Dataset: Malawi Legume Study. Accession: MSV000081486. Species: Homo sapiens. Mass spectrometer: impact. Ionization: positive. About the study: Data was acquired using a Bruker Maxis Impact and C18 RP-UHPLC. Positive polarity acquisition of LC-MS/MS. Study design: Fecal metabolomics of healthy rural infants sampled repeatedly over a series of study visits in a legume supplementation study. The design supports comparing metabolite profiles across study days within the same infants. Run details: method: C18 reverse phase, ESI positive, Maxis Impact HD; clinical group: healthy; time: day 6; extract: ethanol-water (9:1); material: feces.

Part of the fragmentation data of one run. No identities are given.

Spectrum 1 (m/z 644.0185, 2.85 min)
162.961, 5
287.955, 6
288.931, 5
321.027, 5
349.016, 5
360.956, 5
389.008, 5
434.972, 5
447.112, 5
455.124, 5
500.108, 5
509.900, 5
528.281, 5
547.573, 6
549.086, 6
575.874, 5
579.333, 6
602.031, 10
618.989, 7
641.000, 20
641.502, 6
644.011, 100

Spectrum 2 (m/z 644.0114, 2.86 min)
205.952, 6
214.995, 7
227.012, 7
229.098, 6
276.984, 6
289.955, 6
327.963, 7
333.949, 7
338.109, 13
403.979, 10
433.137, 7
460.117, 10
483.983, 6
494.008, 8
504.767, 7
540.006, 12
583.580, 12
601.596, 7
602.036, 6
640.999, 34
641.504, 9
644.014, 100

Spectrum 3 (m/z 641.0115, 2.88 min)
189.041, 13
243.938, 12
285.175, 10
288.991, 11
313.108, 11
348.008, 12
363.064, 12
374.085, 14
405.921, 9
411.119, 11
450.840, 10
453.038, 10
480.014, 10
489.151, 11
522.175, 18
562.169, 11
570.027, 10
575.430, 12
602.022, 45
603.021, 19
631.031, 12
641.008, 100

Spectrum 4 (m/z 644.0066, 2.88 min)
241.947, 5
244.976, 5
248.981, 5
337.929, 5
341.138, 5
342.929, 5
350.181, 5
353.915, 5
371.000, 5
372.965, 6
383.314, 6
386.824, 6
410.069, 6
413.493, 6
435.989, 9
571.101, 5
582.028, 6
582.414, 6
602.018, 11
603.021, 6
641.007, 27
644.013, 100

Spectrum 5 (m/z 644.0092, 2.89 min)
117.986, 3
263.063, 3
343.931, 3
368.974, 3
402.027, 3
434.455, 4
458.074, 3
482.924, 3
493.949, 3
521.972, 3
524.347, 3
524.558, 3
541.964, 3
542.468, 3
553.938, 3
556.544, 3
602.024, 6
622.029, 6
641.016, 19
641.501, 7
642.010, 5
644.012, 100

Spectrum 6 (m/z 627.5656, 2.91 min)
120.077, 7
162.056, 8
199.066, 7
201.004, 6
223.933, 7
229.919, 8
268.932, 7
269.930, 7
297.985, 7
317.067, 56
318.069, 19
327.078, 6
479.113, 7
485.065, 7
541.033, 6
606.786, 6
608.110, 7
622.029, 17
623.041, 7
623.945, 7
624.031, 100
625.027, 21

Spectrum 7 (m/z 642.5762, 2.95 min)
162.034, 35
195.013, 48
216.985, 36
227.923, 36
237.026, 45
263.081, 37
311.946, 33
337.012, 36
341.069, 84
378.798, 48
391.052, 44
461.169, 44
518.004, 40
520.495, 37
561.999, 44
571.878, 40
582.016, 51
584.206, 36
585.535, 40
602.037, 100
622.029, 49
641.007, 99

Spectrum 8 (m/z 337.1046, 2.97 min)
150.992, 5
171.000, 4
196.976, 8
200.988, 4
201.030, 5
244.868, 4
264.958, 5
287.017, 5
302.966, 7
313.218, 3
314.919, 4
317.207, 4
321.918, 5
327.804, 4
331.223, 8
335.139, 4
337.104, 100

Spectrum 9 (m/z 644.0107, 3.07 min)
120.993, 6
164.958, 5
177.029, 5
215.107, 4
246.919, 6
336.770, 4
358.988, 5
473.313, 6
486.433, 6
488.813, 4
508.788, 5
556.776, 6
575.185, 5
584.064, 5
602.010, 21
603.031, 4
609.632, 5
622.034, 7
637.232, 7
641.009, 44
641.501, 6
644.011, 100

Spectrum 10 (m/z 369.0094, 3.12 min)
84.959, 56
112.077, 62
141.999, 60
161.129, 71
177.973, 58
215.923, 58
228.920, 54
229.930, 100
244.937, 60
251.911, 54
254.923, 77
267.949, 54
285.948, 88
290.952, 71
297.855, 56
307.116, 67
328.008, 69
346.885, 54
355.961, 54
362.036, 58
362.843, 69
367.142, 54

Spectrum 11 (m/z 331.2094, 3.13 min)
99.983, 7
106.037, 8
149.057, 22
177.942, 8
195.003, 7
225.042, 9
227.184, 9
227.996, 7
233.734, 8
237.109, 7
249.151, 7
275.933, 7
289.152, 8
298.987, 7
305.181, 8
308.940, 7
312.184, 7
312.925, 7
323.129, 8
329.191, 16
329.250, 8
331.208, 100

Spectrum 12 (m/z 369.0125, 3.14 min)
109.101, 65
131.071, 58
147.045, 60
182.967, 58
187.949, 93
197.012, 91
201.011, 63
204.966, 72
205.027, 74
212.917, 100
228.897, 70
233.065, 65
276.990, 70
286.863, 63
298.999, 81
307.219, 63
321.382, 72
331.243, 70
348.018, 86
348.147, 81
348.993, 60
358.007, 63

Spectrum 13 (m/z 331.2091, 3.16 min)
75.026, 4
105.031, 5
149.059, 16
150.067, 5
163.072, 5
187.058, 5
194.869, 5
222.945, 5
234.977, 6
249.065, 4
252.947, 5
263.908, 6
284.933, 6
285.890, 5
305.026, 7
307.946, 5
311.124, 5
324.137, 4
326.904, 5
329.067, 5
329.188, 18
331.209, 100

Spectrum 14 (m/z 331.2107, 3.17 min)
83.051, 9
149.046, 9
155.965, 9
166.903, 5
219.899, 7
220.902, 6
223.918, 9
239.934, 10
254.911, 6
255.010, 5
256.947, 5
273.928, 11
280.123, 6
284.045, 6
287.916, 8
291.155, 5
311.154, 8
311.255, 7
315.137, 7
324.960, 8
329.194, 19
331.213, 100

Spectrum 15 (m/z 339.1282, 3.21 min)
147.045, 7
175.036, 6
191.073, 5
199.132, 5
203.148, 9
206.960, 10
207.958, 5
213.075, 7
233.039, 7
237.077, 6
274.181, 8
276.969, 6
290.051, 7
296.950, 7
297.088, 7
313.198, 6
316.031, 6
317.094, 7
332.910, 6
337.045, 5
337.106, 100

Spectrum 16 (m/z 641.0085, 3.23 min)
110.070, 20
120.088, 26
147.009, 17
180.065, 22
212.978, 19
284.056, 19
314.090, 17
323.187, 17
359.870, 17
418.510, 21
422.738, 26
444.214, 21
463.134, 18
486.983, 24
527.108, 21
534.759, 19
554.985, 17
585.137, 21
599.083, 18
602.024, 31
637.431, 22
641.004, 100

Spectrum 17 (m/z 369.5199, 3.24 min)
186.949, 22
187.107, 37
191.026, 26
194.931, 24
212.897, 23
223.049, 23
224.770, 36
226.911, 24
236.979, 24
239.937, 29
247.931, 100
270.254, 35
278.987, 30
297.984, 45
307.686, 32
329.951, 30
339.004, 27
342.184, 24
349.000, 76
353.990, 31
358.009, 23
367.995, 24

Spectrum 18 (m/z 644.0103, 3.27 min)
146.060, 5
165.041, 4
191.151, 3
206.028, 4
223.033, 3
277.988, 6
371.714, 4
372.856, 4
382.994, 6
386.424, 5
389.454, 4
404.981, 3
429.863, 4
457.186, 3
475.899, 4
503.193, 4
512.851, 4
537.110, 4
595.402, 4
641.009, 12
641.502, 8
644.012, 100

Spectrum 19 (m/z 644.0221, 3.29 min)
185.952, 32
198.136, 35
216.996, 32
219.949, 25
245.902, 31
282.862, 26
351.923, 32
354.940, 27
371.852, 32
395.983, 29
443.927, 41
476.739, 33
482.569, 28
498.039, 39
522.010, 57
525.306, 26
564.291, 37
582.013, 39
602.021, 100
633.655, 30
641.002, 63
641.973, 26

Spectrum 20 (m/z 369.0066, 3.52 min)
110.072, 37
123.041, 42
218.968, 36
228.899, 40
236.059, 39
248.053, 49
250.914, 45
256.970, 45
271.926, 42
286.983, 36
303.126, 45
303.185, 33
304.898, 33
307.964, 60
315.686, 46
317.995, 100
318.996, 34
338.011, 43
340.181, 40
348.990, 40
357.986, 49
359.152, 48

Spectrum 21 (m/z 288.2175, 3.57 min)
85.025, 45
86.033, 7
113.040, 7
127.106, 4
144.106, 9
155.084, 5
177.007, 5
184.020, 9
184.971, 6
199.066, 5
214.869, 6
215.024, 5
219.898, 6
229.150, 9
231.151, 6
234.010, 8
242.926, 5
247.076, 5
260.143, 8
265.079, 5
283.088, 6
288.221, 100

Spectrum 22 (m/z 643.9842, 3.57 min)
87.043, 35
208.958, 32
249.119, 27
263.029, 35
268.930, 31
283.057, 64
346.214, 30
354.078, 27
363.082, 28
384.963, 33
408.941, 31
437.995, 27
438.810, 35
451.013, 31
549.890, 35
559.064, 28
565.718, 36
586.488, 35
602.029, 55
622.021, 45
624.040, 35
641.005, 100

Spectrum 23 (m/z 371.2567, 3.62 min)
143.087, 21
166.067, 20
188.960, 24
229.923, 27
245.944, 22
247.917, 23
256.910, 22
263.953, 25
306.983, 27
309.947, 22
309.971, 22
312.290, 25
316.931, 25
338.007, 46
340.697, 23
349.002, 100
353.252, 73
356.285, 22
357.443, 21
357.751, 22
358.977, 27
360.009, 37

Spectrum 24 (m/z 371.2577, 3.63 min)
85.951, 21
183.120, 34
243.182, 26
247.932, 48
268.096, 25
314.137, 23
318.979, 23
323.095, 22
338.977, 21
339.210, 27
340.008, 21
347.998, 33
348.394, 44
348.693, 25
348.751, 23
349.001, 100
352.883, 22
353.250, 97
354.248, 35
358.008, 36
360.012, 35
371.261, 37

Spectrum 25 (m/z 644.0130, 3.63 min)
119.082, 4
239.055, 5
246.116, 5
277.013, 4
318.139, 4
327.193, 4
327.966, 5
357.120, 5
390.066, 5
400.856, 9
414.967, 5
424.925, 5
490.010, 5
582.024, 5
601.093, 6
602.024, 16
604.078, 5
604.521, 6
622.037, 6
641.011, 13
641.988, 7
644.005, 100

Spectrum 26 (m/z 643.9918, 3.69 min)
140.067, 32
179.070, 33
192.067, 36
217.929, 36
224.952, 57
252.070, 34
298.958, 49
349.005, 37
379.279, 34
440.184, 43
444.830, 34
445.143, 33
470.485, 39
482.664, 53
533.919, 46
539.197, 37
545.092, 33
586.960, 34
602.021, 78
603.022, 42
641.013, 100
641.506, 67

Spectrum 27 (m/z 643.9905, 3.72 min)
149.069, 29
180.004, 26
212.094, 27
228.106, 24
237.223, 31
291.121, 38
308.680, 30
332.945, 26
368.676, 26
372.931, 35
399.167, 28
516.381, 25
527.034, 27
535.419, 25
591.263, 29
601.218, 28
602.015, 53
611.116, 35
621.147, 31
641.012, 100
641.512, 52
641.696, 30

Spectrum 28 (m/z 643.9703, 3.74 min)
86.096, 44
143.114, 49
217.075, 53
253.133, 49
291.936, 47
364.716, 49
409.838, 65
443.219, 51
469.052, 47
476.579, 54
477.982, 51
504.846, 44
511.273, 49
518.915, 47
561.116, 58
591.462, 51
602.027, 100
603.009, 68
622.038, 56
625.114, 54
631.991, 58
632.962, 53

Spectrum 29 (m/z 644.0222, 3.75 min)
122.026, 23
240.092, 20
246.120, 24
318.842, 23
339.895, 27
369.021, 22
381.395, 21
435.152, 20
440.835, 20
456.011, 38
467.947, 20
486.779, 21
501.918, 23
546.767, 29
570.135, 22
582.592, 21
593.721, 22
601.215, 24
602.004, 47
611.706, 21
641.006, 100
641.500, 40

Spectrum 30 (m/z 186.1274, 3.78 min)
83.018, 7
84.956, 6
98.987, 6
107.046, 8
118.940, 6
127.094, 6
144.993, 8
145.103, 10
145.994, 8
161.095, 6
162.007, 7
163.115, 100
163.810, 6
170.083, 10
180.021, 15
181.016, 13
181.125, 12
181.952, 13
183.025, 8

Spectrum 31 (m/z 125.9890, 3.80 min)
84.959, 100
93.037, 12
102.971, 43
112.968, 5
120.982, 7

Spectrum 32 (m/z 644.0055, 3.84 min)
147.116, 5
159.087, 5
164.108, 4
183.106, 4
230.935, 5
290.002, 4
358.112, 4
375.077, 4
382.302, 4
400.141, 4
418.985, 5
432.885, 5
437.105, 5
444.875, 4
538.042, 6
542.003, 5
591.412, 4
594.914, 4
602.024, 9
622.024, 4
640.995, 14
644.012, 100

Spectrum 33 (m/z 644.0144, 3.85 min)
122.059, 4
211.149, 7
242.048, 5
245.948, 6
368.842, 5
380.058, 5
385.988, 5
413.088, 4
423.103, 5
451.486, 5
465.756, 4
543.026, 5
546.450, 6
549.002, 7
551.253, 5
558.040, 7
580.984, 5
601.008, 5
602.025, 9
609.567, 5
640.997, 12
644.011, 100

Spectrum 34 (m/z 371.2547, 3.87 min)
124.977, 34
143.060, 35
147.064, 48
229.925, 53
247.934, 93
255.063, 30
276.984, 31
285.951, 32
288.990, 38
303.017, 30
311.945, 29
317.710, 38
328.998, 55
338.995, 32
348.011, 54
348.703, 41
349.002, 79
353.245, 72
357.731, 42
360.012, 59
369.370, 39
371.255, 100

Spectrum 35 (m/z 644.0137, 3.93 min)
199.065, 8
213.070, 7
289.021, 11
309.039, 8
328.000, 7
356.107, 10
370.944, 8
394.990, 10
414.982, 8
440.440, 7
455.986, 7
481.251, 10
499.511, 10
511.017, 7
538.176, 7
553.715, 7
592.918, 8
603.026, 7
609.570, 10
641.009, 20
642.381, 10
644.011, 100

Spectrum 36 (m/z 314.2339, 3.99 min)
85.027, 16
144.102, 8
149.061, 100
185.142, 6
227.122, 8
242.146, 8
250.942, 8
253.050, 7
255.114, 6
258.991, 9
263.156, 6
266.907, 7
269.952, 6
279.264, 7
290.175, 6
292.020, 7
292.903, 10
293.139, 9
297.239, 6
299.132, 7
303.000, 8
303.191, 7

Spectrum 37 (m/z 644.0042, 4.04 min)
191.038, 11
270.113, 8
271.724, 11
285.088, 8
385.187, 9
388.089, 8
394.908, 13
409.207, 9
429.728, 11
440.467, 10
500.172, 11
540.418, 10
556.538, 9
560.453, 10
585.090, 9
586.469, 9
600.924, 10
611.013, 14
619.906, 8
622.237, 17
641.000, 13
644.011, 100

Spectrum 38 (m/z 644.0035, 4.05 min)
282.023, 8
309.025, 7
319.026, 8
322.791, 8
359.087, 7
369.939, 8
418.173, 7
442.982, 8
446.320, 8
472.930, 7
518.000, 7
537.132, 7
540.509, 7
550.498, 7
581.979, 8
587.397, 8
604.046, 9
622.039, 8
639.020, 7
639.529, 7
640.996, 14
644.012, 100

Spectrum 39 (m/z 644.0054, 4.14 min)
129.057, 6
212.983, 5
228.885, 5
236.933, 6
241.032, 5
245.935, 4
294.985, 6
305.087, 4
306.871, 5
367.868, 6
392.953, 6
405.689, 7
425.441, 6
432.300, 8
477.713, 5
484.544, 6
503.132, 5
539.504, 5
592.153, 7
597.184, 6
641.008, 16
644.013, 100

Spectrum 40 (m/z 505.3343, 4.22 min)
130.086, 5
157.084, 5
178.944, 7
201.012, 7
214.038, 5
262.033, 5
297.100, 5
302.902, 5
304.136, 5
321.870, 8
326.844, 5
335.120, 8
357.125, 7
412.890, 5
419.689, 6
430.822, 6
439.945, 7
442.021, 6
444.669, 5
459.133, 6
482.251, 5
505.331, 100

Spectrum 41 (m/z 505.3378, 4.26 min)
125.061, 2
211.993, 2
262.026, 2
337.059, 3
345.133, 2
367.025, 2
387.938, 2
390.108, 2
396.037, 2
401.008, 2
403.761, 2
409.220, 2
428.009, 2
447.994, 3
450.935, 2
456.024, 4
487.702, 2
489.059, 2
489.555, 2
492.808, 2
495.564, 2
505.336, 100

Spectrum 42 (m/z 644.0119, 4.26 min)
133.094, 6
228.986, 7
242.948, 6
297.118, 5
348.881, 7
393.177, 7
433.967, 6
446.839, 6
480.064, 6
514.203, 8
530.059, 5
535.033, 6
559.357, 6
565.157, 6
578.285, 7
579.492, 6
580.432, 6
584.925, 8
602.027, 10
630.961, 6
641.003, 9
644.012, 100

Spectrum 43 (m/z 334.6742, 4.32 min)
111.080, 51
112.039, 68
140.985, 46
171.000, 78
207.010, 80
224.940, 51
237.153, 100
255.159, 68
255.964, 49
260.906, 56
269.064, 46
277.212, 76
282.972, 51
286.153, 95
289.004, 56
295.905, 46
299.127, 68
307.862, 59
314.391, 54
316.085, 63
316.136, 76
330.213, 46

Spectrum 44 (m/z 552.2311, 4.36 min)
162.133, 11
253.085, 11
272.991, 14
283.120, 10
395.226, 25
396.242, 14
413.234, 36
413.274, 10
414.235, 18
420.929, 13
429.253, 12
431.247, 26
443.086, 15
449.262, 11
492.454, 10
493.196, 33
511.201, 38
512.215, 14
513.097, 17
529.212, 100
530.220, 26
531.215, 12

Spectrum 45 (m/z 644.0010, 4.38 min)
301.097, 50
311.086, 69
316.118, 58
328.990, 50
337.203, 56
365.005, 69
400.252, 48
409.169, 48
425.062, 63
435.963, 50
458.280, 60
465.979, 50
471.068, 50
511.550, 65
517.226, 67
521.976, 54
529.218, 83
542.002, 69
552.196, 58
580.222, 50
614.221, 50
641.009, 100

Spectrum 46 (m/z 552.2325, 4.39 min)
99.993, 8
119.085, 15
215.191, 9
307.889, 9
339.048, 8
339.273, 10
358.300, 9
395.223, 22
413.237, 56
415.253, 9
431.252, 13
432.252, 10
440.680, 8
493.193, 44
511.167, 11
511.201, 49
512.215, 21
529.210, 100
530.213, 30
531.210, 9
531.250, 11
549.307, 10

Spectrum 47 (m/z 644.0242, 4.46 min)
82.943, 55
134.061, 51
142.941, 47
288.025, 51
337.117, 57
351.063, 68
394.167, 51
434.502, 94
447.091, 49
506.783, 55
525.971, 53
542.020, 51
579.087, 51
595.050, 49
595.252, 87
595.950, 55
597.966, 57
602.026, 79
619.956, 83
625.033, 92
626.582, 49
641.003, 100

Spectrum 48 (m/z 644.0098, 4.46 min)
258.919, 5
267.926, 7
282.093, 7
332.125, 7
348.047, 7
419.792, 8
422.093, 5
456.995, 10
503.226, 7
520.995, 5
540.442, 6
548.854, 6
555.764, 6
576.895, 5
605.228, 5
617.014, 6
621.047, 6
622.044, 7
624.246, 6
641.004, 19
642.331, 6
644.013, 100

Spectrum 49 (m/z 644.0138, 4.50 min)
109.039, 6
189.003, 7
260.210, 6
273.132, 7
292.980, 7
345.102, 6
388.034, 6
409.935, 6
412.026, 7
414.425, 8
441.833, 10
478.364, 8
484.590, 6
516.781, 6
522.770, 7
531.687, 6
537.178, 8
567.317, 7
588.000, 6
595.429, 7
602.015, 8
644.010, 100

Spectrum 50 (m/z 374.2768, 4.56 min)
81.070, 3
131.085, 3
133.102, 4
145.103, 3
147.119, 3
159.115, 4
185.132, 5
186.139, 3
199.151, 5
213.164, 5
214.168, 3
227.176, 7
239.181, 8
245.153, 6
247.165, 4
254.202, 11
273.183, 6
337.251, 5
355.261, 100
356.266, 33
357.265, 3
374.278, 9

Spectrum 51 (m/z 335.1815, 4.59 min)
135.016, 64
149.062, 92
158.052, 74
162.920, 62
165.089, 62
198.913, 90
224.128, 64
234.039, 54
246.907, 54
254.946, 46
269.018, 64
271.105, 51
285.113, 46
288.118, 85
295.055, 46
299.134, 56
311.036, 90
317.030, 77
321.894, 69
322.290, 59
333.168, 64
333.202, 100

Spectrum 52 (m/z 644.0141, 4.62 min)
118.088, 11
129.107, 9
136.914, 9
166.005, 9
173.123, 9
215.173, 10
227.053, 7
313.080, 11
337.197, 9
365.020, 8
365.167, 8
366.142, 8
396.228, 9
520.429, 7
529.138, 9
584.955, 7
589.049, 13
622.025, 11
622.532, 9
640.503, 8
641.064, 12
644.007, 100

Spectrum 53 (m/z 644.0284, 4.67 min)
98.985, 43
99.044, 47
234.045, 47
237.025, 50
239.238, 43
266.880, 52
277.088, 55
284.043, 50
285.081, 48
296.178, 52
379.876, 52
448.800, 50
470.231, 52
483.044, 100
486.069, 43
539.753, 59
541.030, 41
601.995, 71
605.895, 43
622.035, 45
630.346, 47
641.502, 41

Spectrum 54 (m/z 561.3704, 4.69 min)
111.117, 9
118.955, 9
147.118, 10
163.155, 14
171.024, 9
227.129, 10
228.991, 10
246.037, 12
325.168, 11
367.327, 14
385.326, 9
386.918, 9
413.983, 11
436.882, 13
448.001, 9
454.221, 10
479.956, 10
495.217, 11
506.465, 11
515.044, 11
516.001, 15
561.363, 100

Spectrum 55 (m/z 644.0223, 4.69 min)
118.000, 30
201.014, 29
249.018, 38
329.045, 37
362.932, 30
389.006, 29
413.505, 33
419.969, 33
431.209, 31
442.974, 44
459.257, 40
471.317, 61
472.940, 35
510.488, 30
518.293, 29
522.188, 29
555.591, 39
556.318, 35
569.830, 30
583.615, 29
602.018, 100
602.945, 31

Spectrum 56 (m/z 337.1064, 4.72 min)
178.097, 4
184.073, 3
193.031, 3
196.944, 3
198.046, 3
244.038, 2
273.029, 4
285.999, 3
295.055, 5
304.104, 3
310.895, 3
312.918, 4
313.988, 3
317.965, 5
332.100, 2
337.104, 100

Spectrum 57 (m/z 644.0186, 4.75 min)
126.058, 8
133.100, 4
246.926, 5
311.124, 4
315.703, 4
327.991, 4
455.980, 5
496.602, 5
502.158, 6
502.276, 4
507.564, 4
515.477, 4
528.735, 4
549.016, 4
573.826, 6
579.175, 4
589.975, 5
600.014, 4
614.316, 5
622.032, 5
641.010, 13
644.012, 100

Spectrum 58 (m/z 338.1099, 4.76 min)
81.070, 24
93.068, 21
123.117, 17
150.061, 12
155.105, 19
159.994, 20
177.097, 15
197.021, 17
229.174, 18
233.101, 17
265.147, 21
280.319, 27
286.951, 15
291.116, 18
309.224, 15
319.693, 19
330.920, 15
335.406, 15
338.110, 100

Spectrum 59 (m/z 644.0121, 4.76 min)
255.025, 7
275.277, 6
304.973, 7
334.130, 7
342.021, 9
342.118, 6
367.271, 6
368.103, 6
442.126, 9
455.068, 6
477.993, 11
501.974, 7
507.038, 6
528.279, 8
556.196, 6
567.001, 6
581.916, 7
588.911, 6
602.896, 7
619.745, 8
641.013, 7
644.013, 100

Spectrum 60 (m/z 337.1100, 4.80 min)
80.945, 37
134.145, 52
150.894, 30
174.018, 38
186.993, 47
190.963, 40
194.977, 43
206.119, 43
206.925, 35
228.857, 37
231.057, 42
241.054, 57
269.938, 30
283.069, 47
287.320, 37
291.165, 40
306.939, 37
313.014, 38
318.233, 30
322.014, 57
331.221, 32
335.229, 100
